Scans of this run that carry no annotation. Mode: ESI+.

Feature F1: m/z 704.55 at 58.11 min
[184.0728, 484]
[227.1998, 653]
[255.2310, 942]
[283.2622, 999]
[311.2931, 685]
[313.2725, 127]
[314.2760, 162]
[315.2781, 99]
[339.2880, 150]
[340.2915, 270]
[341.2945, 161]
[592.3607, 59]
[648.4243, 68]

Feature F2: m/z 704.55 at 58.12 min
[255.2253, 172]
[283.2796, 183]
[311.2707, 164]
[339.2961, 167]
[340.3002, 264]
[341.2890, 152]
[364.2953, 771]
[365.2667, 985]
[366.2463, 572]
[390.3056, 451]
[391.2968, 729]
[392.2705, 455]
[563.5431, 999]
[686.5751, 559]

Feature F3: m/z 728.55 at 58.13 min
[121.1008, 44]
[129.0542, 41]
[205.1944, 43]
[271.2412, 50]
[272.2442, 56]
[339.2881, 999]
[363.2885, 263]
[364.2907, 503]
[365.2930, 344]
[366.2655, 66]
[390.2752, 170]
[587.5381, 135]

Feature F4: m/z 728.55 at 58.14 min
[339.3224, 214]
[363.3432, 107]
[364.3222, 662]
[365.3064, 845]
[366.2589, 358]
[390.2792, 999]
[587.5534, 552]
[710.6073, 365]

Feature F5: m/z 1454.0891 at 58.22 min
[364.2606, 214]
[389.3153, 146]
[390.2919, 67]
[561.5586, 58]
[611.5883, 92]
[702.5882, 306]
[734.6815, 42]
[752.6003, 999]
[924.7964, 122]
[974.8312, 87]
[1000.9189, 52]

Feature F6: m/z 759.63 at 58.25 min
[184.0553, 999]
[294.3266, 43]
[617.8416, 113]
[618.5666, 879]
[741.6362, 175]

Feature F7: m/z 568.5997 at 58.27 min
[296.3209, 131]
[312.3674, 124]
[532.6370, 91]
[533.6523, 59]
[550.6247, 999]
[551.6237, 651]

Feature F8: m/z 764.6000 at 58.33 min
[184.0665, 999]
[185.0711, 296]
[186.0595, 101]
[378.3825, 55]

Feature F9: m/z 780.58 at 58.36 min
[389.3976, 173]
[390.3296, 746]
[391.2795, 799]
[392.2467, 346]
[638.7653, 58]
[639.5803, 999]
[761.5861, 60]
[762.5769, 211]

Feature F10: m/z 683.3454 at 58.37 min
[291.2398, 155]
[309.2744, 827]
[339.9852, 238]
[537.6100, 47]
[627.5389, 66]
[664.8870, 62]
[666.2128, 999]

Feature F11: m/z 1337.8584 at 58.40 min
[630.6760, 271]
[768.6481, 110]
[770.7144, 293]
[771.7960, 116]
[772.7216, 999]
[773.6749, 97]
[797.3043, 92]
[798.7883, 109]
[954.8268, 321]
[971.5489, 171]
[1116.8177, 368]
[1134.8680, 100]
[1175.8700, 122]
[1319.9777, 309]

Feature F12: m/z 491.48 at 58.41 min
[95.0849, 450]
[109.1007, 755]
[113.0592, 931]
[123.1164, 831]
[127.0749, 317]
[137.0957, 347]
[137.1320, 720]
[151.1476, 687]
[155.1062, 520]
[165.1632, 354]
[169.1219, 346]
[197.1531, 390]
[473.4710, 393]
[491.4788, 999]

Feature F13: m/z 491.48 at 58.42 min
[253.2855, 170]
[267.2419, 190]
[281.2764, 213]
[295.2924, 185]
[309.2845, 247]
[323.3113, 226]
[337.3282, 197]
[351.3640, 238]
[365.4017, 225]
[379.3869, 179]
[407.4459, 207]
[435.4435, 174]
[473.5265, 999]
[474.4592, 225]

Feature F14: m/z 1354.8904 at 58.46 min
[566.7553, 92]
[567.7711, 50]
[746.9548, 62]
[747.8708, 56]
[770.8347, 62]
[771.7404, 91]
[786.7936, 154]
[787.8503, 81]
[788.7767, 999]
[789.7495, 739]
[1151.9830, 50]

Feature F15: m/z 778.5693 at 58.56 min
[364.3004, 53]
[389.4629, 439]
[390.3316, 999]
[392.3048, 128]
[393.3303, 81]
[418.3618, 50]
[637.6202, 295]
[760.6888, 197]

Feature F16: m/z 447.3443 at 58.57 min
[85.1118, 267]
[99.1191, 192]
[141.1222, 864]
[149.0273, 77]
[289.0996, 999]
[307.1976, 349]

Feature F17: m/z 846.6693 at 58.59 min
[184.0543, 278]
[660.6696, 56]
[661.6489, 688]
[705.6231, 999]
[787.6299, 104]
[788.7364, 341]

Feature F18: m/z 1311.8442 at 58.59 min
[524.6820, 70]
[566.7797, 94]
[746.7894, 999]
[772.5711, 100]
[788.7033, 477]
[928.9050, 63]
[1090.8920, 120]
[1294.1473, 62]

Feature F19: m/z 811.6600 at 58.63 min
[184.0657, 999]
[627.7000, 84]
[628.6304, 74]
[751.6666, 592]
[752.6404, 473]
[753.6816, 79]
[793.8749, 128]

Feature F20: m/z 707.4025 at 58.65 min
[184.0290, 63]
[321.9701, 334]
[333.3518, 266]
[351.2901, 999]
[566.5793, 91]
[688.7307, 57]
[690.2679, 697]

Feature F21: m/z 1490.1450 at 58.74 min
[577.7793, 135]
[718.5932, 248]
[720.7822, 132]
[732.7844, 206]
[744.7761, 316]
[746.6826, 999]
[758.5423, 312]
[760.7173, 169]
[770.6656, 356]
[772.7069, 287]
[788.6846, 199]
[838.7960, 125]
[901.7399, 201]
[908.1133, 192]

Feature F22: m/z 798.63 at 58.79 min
[184.0982, 999]
[185.0702, 150]
[657.6940, 196]

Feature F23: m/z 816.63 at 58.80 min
[184.0780, 999]
[185.0788, 269]
[186.0567, 111]
[773.5785, 41]

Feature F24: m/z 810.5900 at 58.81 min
[146.9814, 721]
[184.0729, 843]
[605.5488, 362]
[627.5298, 999]
[751.5220, 751]
[810.5953, 490]

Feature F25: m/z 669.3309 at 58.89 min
[277.3464, 61]
[295.2830, 542]
[311.3718, 44]
[312.2979, 40]
[340.0028, 180]
[557.4175, 92]
[613.4761, 999]
[650.7668, 145]
[652.1381, 783]

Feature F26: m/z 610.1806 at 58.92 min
[147.0651, 62]
[149.0444, 159]
[221.0836, 342]
[239.0942, 106]
[266.9982, 159]
[281.0502, 230]
[285.0087, 268]
[299.0608, 153]
[344.9757, 46]
[355.0689, 999]
[400.9834, 167]
[415.0355, 102]
[418.9937, 50]

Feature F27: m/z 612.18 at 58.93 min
[149.0443, 301]
[221.0836, 449]
[223.0802, 188]
[264.2678, 208]
[266.9983, 173]
[281.0500, 263]
[283.0473, 186]
[285.0086, 279]
[287.0056, 213]
[299.0606, 148]
[355.0688, 644]
[356.0694, 438]
[357.0664, 999]
[402.9810, 253]

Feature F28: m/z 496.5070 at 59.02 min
[123.1521, 76]
[167.1718, 95]
[422.4560, 130]
[440.2067, 281]
[441.1817, 43]
[443.5298, 113]
[450.4426, 123]
[461.5019, 999]
[478.4875, 257]
[479.5057, 645]

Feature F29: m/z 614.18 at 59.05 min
[149.0440, 180]
[221.0834, 220]
[222.0844, 120]
[223.0798, 268]
[264.2678, 109]
[283.0474, 183]
[287.0056, 231]
[301.0582, 135]
[355.0688, 172]
[356.0686, 251]
[357.0662, 999]
[358.0662, 454]
[359.0639, 541]
[404.9789, 122]

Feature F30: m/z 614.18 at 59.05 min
[283.0771, 48]
[355.1316, 195]
[356.1326, 250]
[357.1235, 999]
[358.0972, 513]
[359.0927, 707]
[373.2448, 42]
[375.1280, 50]
[581.1634, 129]
[597.2576, 69]

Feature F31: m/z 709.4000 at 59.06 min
[321.9927, 159]
[323.1608, 110]
[324.0986, 165]
[333.3802, 166]
[351.3489, 663]
[352.4016, 399]
[353.3660, 459]
[653.6519, 86]
[663.6103, 64]
[664.5441, 670]
[690.8184, 65]
[691.8381, 337]
[692.5203, 999]

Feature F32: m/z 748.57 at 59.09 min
[184.0490, 138]
[605.5992, 84]
[606.7625, 174]
[607.5829, 999]

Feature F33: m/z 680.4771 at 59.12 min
[252.1140, 62]
[406.3682, 60]
[536.7872, 60]
[568.4932, 57]
[594.5734, 73]
[617.7737, 81]
[623.6132, 347]
[624.5845, 999]
[625.5229, 133]
[634.6458, 59]
[635.4286, 55]
[645.9429, 59]
[662.6981, 355]
[663.6737, 943]

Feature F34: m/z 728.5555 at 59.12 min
[337.3078, 61]
[339.3421, 76]
[364.3145, 999]
[365.3258, 320]
[390.3353, 359]
[392.3428, 279]
[710.6644, 250]

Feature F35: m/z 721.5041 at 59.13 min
[184.0727, 999]
[185.0762, 212]
[186.0773, 63]
[551.3258, 41]
[581.5382, 101]

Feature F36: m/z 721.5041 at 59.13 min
[184.0515, 967]
[185.0948, 171]
[579.5900, 88]
[580.5698, 338]
[581.6039, 999]
[663.5287, 380]
[704.9060, 50]
[705.6960, 96]

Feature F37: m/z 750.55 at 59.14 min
[184.0834, 79]
[361.2409, 78]
[364.2668, 414]
[387.3070, 162]
[390.2750, 402]
[607.6509, 414]
[608.6620, 226]
[609.6309, 999]
[627.6181, 419]
[663.4694, 385]
[664.5327, 105]
[707.5601, 283]
[732.6067, 149]
[733.7280, 59]

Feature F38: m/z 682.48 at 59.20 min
[150.8993, 51]
[291.7870, 42]
[343.3075, 49]
[411.3778, 79]
[425.3572, 51]
[546.6843, 44]
[549.5898, 97]
[584.8345, 92]
[626.5605, 48]
[646.9048, 63]
[647.7518, 113]
[664.6886, 482]
[665.6338, 999]
[673.6868, 93]

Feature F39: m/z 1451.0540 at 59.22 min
[563.5613, 259]
[564.4837, 247]
[590.0682, 149]
[605.7239, 538]
[606.7039, 999]
[607.5010, 321]
[703.5635, 151]
[704.7496, 623]
[705.6593, 245]
[746.6276, 256]
[747.6735, 651]
[748.6534, 328]
[1131.9381, 148]
[1391.1227, 175]

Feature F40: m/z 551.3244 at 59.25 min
[383.1396, 277]
[439.2018, 806]
[495.2643, 999]
[496.2664, 52]

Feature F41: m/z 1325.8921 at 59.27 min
[439.2321, 58]
[495.2948, 261]
[551.3323, 228]
[607.4412, 333]
[663.4883, 999]

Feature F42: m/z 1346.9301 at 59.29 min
[415.3489, 61]
[638.7294, 274]
[639.8275, 250]
[656.7619, 418]
[657.8092, 761]
[819.0443, 73]
[819.7913, 113]
[859.9996, 86]
[981.0084, 140]
[981.9422, 555]
[1143.1287, 188]
[1143.9767, 999]
[1185.1031, 187]
[1330.1061, 135]

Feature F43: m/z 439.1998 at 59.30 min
[327.0771, 999]
[328.0807, 120]
[383.1396, 936]
[384.1430, 143]
[439.2021, 343]

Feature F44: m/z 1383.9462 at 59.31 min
[388.1194, 92]
[759.4557, 46]
[1020.8160, 999]
[1021.8831, 606]
[1166.7146, 41]
[1182.9117, 831]
[1183.9143, 519]
[1185.0898, 71]
[1243.5040, 88]
[1263.0737, 75]
[1329.9862, 95]
[1369.0027, 53]

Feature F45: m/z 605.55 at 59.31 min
[95.0849, 578]
[97.1006, 294]
[107.0850, 77]
[109.1007, 412]
[111.1163, 182]
[121.1007, 231]
[123.1164, 208]
[135.1165, 243]
[137.1320, 90]
[149.1320, 127]
[247.2412, 105]
[265.2516, 228]
[267.2674, 87]
[605.5486, 999]

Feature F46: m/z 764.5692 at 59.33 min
[102.1271, 999]
[184.0726, 456]
[185.0763, 109]

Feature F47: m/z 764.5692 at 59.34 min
[184.0245, 999]
[185.1596, 268]
[186.1196, 58]
[264.2747, 52]
[361.3006, 41]
[378.3830, 66]
[404.4376, 174]
[579.6134, 491]
[584.5944, 63]
[623.5173, 42]
[663.4912, 83]

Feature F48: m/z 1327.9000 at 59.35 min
[439.2523, 84]
[440.2635, 53]
[495.2502, 185]
[496.2773, 213]
[497.3192, 57]
[551.3367, 183]
[552.3320, 211]
[553.4353, 82]
[607.4805, 187]
[608.4462, 281]
[609.4011, 179]
[663.5089, 497]
[664.5132, 999]
[665.4803, 463]

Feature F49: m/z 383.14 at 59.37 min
[327.0770, 999]
[328.0806, 111]
[383.1398, 157]

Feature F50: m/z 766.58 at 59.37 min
[102.1273, 249]
[103.1305, 68]
[184.0728, 76]
[280.2992, 54]
[361.2728, 103]
[377.3041, 66]
[378.2759, 164]
[389.3041, 999]
[403.3194, 60]

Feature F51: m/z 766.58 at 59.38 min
[361.2718, 55]
[364.1569, 84]
[378.2800, 999]
[389.2808, 409]
[390.2597, 66]
[404.3016, 51]
[406.2880, 222]
[625.5368, 71]
[748.5839, 224]

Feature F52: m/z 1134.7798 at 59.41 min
[630.6411, 590]
[648.6303, 111]
[792.7719, 90]
[954.8136, 179]
[972.7184, 145]
[1116.8485, 999]

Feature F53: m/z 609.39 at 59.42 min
[440.2049, 63]
[441.2085, 98]
[495.2632, 56]
[496.2676, 465]
[497.2703, 999]
[552.3301, 154]
[553.3334, 708]
[609.3962, 142]

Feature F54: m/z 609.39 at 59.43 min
[355.1007, 632]
[497.3239, 79]
[552.3900, 252]
[553.3826, 999]

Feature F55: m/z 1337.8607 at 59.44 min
[604.4476, 213]
[648.6601, 458]
[753.7281, 253]
[772.7625, 634]
[954.9073, 678]
[969.8219, 232]
[1013.9926, 227]
[1116.9164, 645]
[1133.8019, 400]
[1134.9454, 857]
[1175.6504, 538]
[1240.5460, 289]
[1266.4742, 317]
[1320.0643, 999]

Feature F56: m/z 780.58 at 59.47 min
[118.1222, 100]
[356.2932, 62]
[387.2878, 91]
[388.2914, 164]
[389.2955, 112]
[390.2757, 62]
[391.3192, 318]
[639.5692, 999]

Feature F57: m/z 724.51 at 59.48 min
[311.3040, 999]
[361.2521, 206]
[364.2600, 792]
[581.4327, 41]
[663.5517, 115]
[664.6524, 64]
[665.5396, 237]
[681.5389, 56]
[706.6770, 146]
[707.5906, 48]

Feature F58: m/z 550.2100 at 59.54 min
[221.1038, 355]
[238.9671, 48]
[264.3104, 67]
[265.2753, 88]
[295.0834, 191]
[369.0948, 331]
[443.0935, 225]
[517.1351, 48]
[531.7211, 171]
[533.1240, 999]

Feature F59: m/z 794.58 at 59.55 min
[120.9655, 50]
[124.9994, 42]
[132.1378, 191]
[164.0078, 71]
[184.0727, 999]
[264.2682, 46]
[631.5625, 74]
[653.5462, 136]

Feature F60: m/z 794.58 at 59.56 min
[184.0500, 186]
[404.4274, 42]
[405.3044, 53]
[613.6394, 77]
[639.7026, 109]
[653.5765, 999]
[735.6783, 84]
[751.5828, 219]

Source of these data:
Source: Homo sapiens
Instrument: LTQ Orbitrap Velos
Time: 0 h
Method: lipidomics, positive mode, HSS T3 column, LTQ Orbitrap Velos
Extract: MPLEx chloroform phase (lipids)
Material: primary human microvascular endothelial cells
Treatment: icMERS-CoV infection
Data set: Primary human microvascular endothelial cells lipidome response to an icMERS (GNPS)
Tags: omics, lipidomics, MERS-CoV
MassIVE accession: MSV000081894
